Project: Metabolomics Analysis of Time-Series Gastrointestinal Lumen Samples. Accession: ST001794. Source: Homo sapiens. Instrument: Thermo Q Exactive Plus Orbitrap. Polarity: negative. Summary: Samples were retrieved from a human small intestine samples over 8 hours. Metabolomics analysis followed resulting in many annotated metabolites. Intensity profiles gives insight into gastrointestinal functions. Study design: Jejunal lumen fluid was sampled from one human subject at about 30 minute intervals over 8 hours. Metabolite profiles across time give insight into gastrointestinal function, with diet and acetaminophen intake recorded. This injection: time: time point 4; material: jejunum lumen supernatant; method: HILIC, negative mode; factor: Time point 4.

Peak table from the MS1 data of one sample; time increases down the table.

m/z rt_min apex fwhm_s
164.037 8.68 5.6e5 4
587.158 8.68 1.1e5 2
265.093 8.68 1.1e5 3
229.082 8.69 1.9e5 4
370.087 8.69 1.0e5 3
89.023 8.70 4.3e5 2
353.072 8.70 2.9e5 4
346.161 8.70 2.0e5 3
128.034 8.70 9.6e4 1
127.050 8.71 4.1e5 1
230.114 8.71 3.7e5 3
332.145 8.71 1.3e5 5
360.140 8.71 8.6e4 3
402.163 8.71 4.8e5 3
290.087 8.71 2.0e5 3
331.994 8.71 1.4e5 4
111.007 8.71 1.1e5 5
374.156 8.71 1.1e5 3
128.034 8.72 2.3e5 3
407.195 8.72 1.8e5 3
105.018 8.72 1.7e5 5
146.057 8.72 9.4e4 3
149.085 8.73 5.0e5 3
253.056 8.73 2.7e5 5
543.277 8.73 2.4e5 3
100.932 8.73 2.3e5 5
131.075 8.73 1.4e5 3
245.033 8.73 9.0e4 3
318.130 8.73 8.4e4 3
201.087 8.73 5.8e5 3
487.177 8.73 3.0e5 7
313.112 8.73 2.2e5 4
318.143 8.73 2.2e5 3
492.208 8.73 1.6e5 5
148.060 8.73 1.4e5 3
145.029 8.73 8.5e4 2
145.094 8.73 8.3e4 2
75.007 8.75 3.5e5 3
218.079 8.75 1.3e5 4
65.013 8.75 1.2e5 76
213.048 8.75 2.3e5 6
357.177 8.75 2.1e5 4
285.989 8.75 1.3e5 6
395.156 8.75 9.8e4 3
294.109 8.76 5.5e5 3
112.984 8.76 3.9e5 6
403.182 8.76 1.1e5 3
437.166 8.77 3.5e5 3
396.140 8.77 9.8e4 3
133.013 8.77 8.5e4 7
275.104 8.78 1.2e5 3
228.098 8.78 1.1e5 6
272.086 8.78 1.0e5 2
89.023 8.78 5.0e5 6
100.932 8.78 2.2e5 6
74.023 8.78 1.8e5 2
242.114 8.78 8.6e4 10
143.950 8.78 8.4e4 15
253.130 8.79 6.8e5 4
234.078 8.79 3.8e5 3
446.150 8.79 3.4e5 4
244.962 8.79 3.2e5 3
237.061 8.79 2.2e5 3
237.096 8.79 2.1e5 3
75.029 8.79 2.1e5 3
330.130 8.79 2.0e5 5
233.066 8.79 1.8e5 34
231.059 8.79 1.5e5 3
302.135 8.79 1.2e5 9
260.124 8.79 1.1e5 6
535.127 8.79 9.7e4 3
365.084 8.79 9.1e4 5
449.169 8.80 4.6e5 4
304.150 8.80 3.6e5 3
247.981 8.80 3.4e5 3
172.021 8.80 1.5e5 5
106.046 8.80 1.5e5 3
446.187 8.80 1.0e5 3
419.177 8.80 8.4e4 2
531.203 8.81 2.5e5 3
451.185 8.81 2.5e5 3
448.166 8.81 2.2e5 3
175.040 8.81 1.7e5 5
533.219 8.81 1.3e5 3
392.113 8.81 9.4e4 3
343.123 8.81 5.8e5 4
389.129 8.81 4.2e5 3
105.018 8.81 2.9e5 6
254.981 8.81 1.0e5 3
332.145 8.81 9.1e4 3
89.023 8.82 4.6e5 2
112.984 8.82 4.1e5 6
331.161 8.83 3.4e5 3
101.023 8.83 2.0e5 12
132.866 8.83 2.0e5 7
346.161 8.83 1.3e5 3
290.135 8.84 6.3e5 3
161.044 8.84 4.3e5 9
105.018 8.84 3.2e5 1
387.187 8.84 2.7e5 3
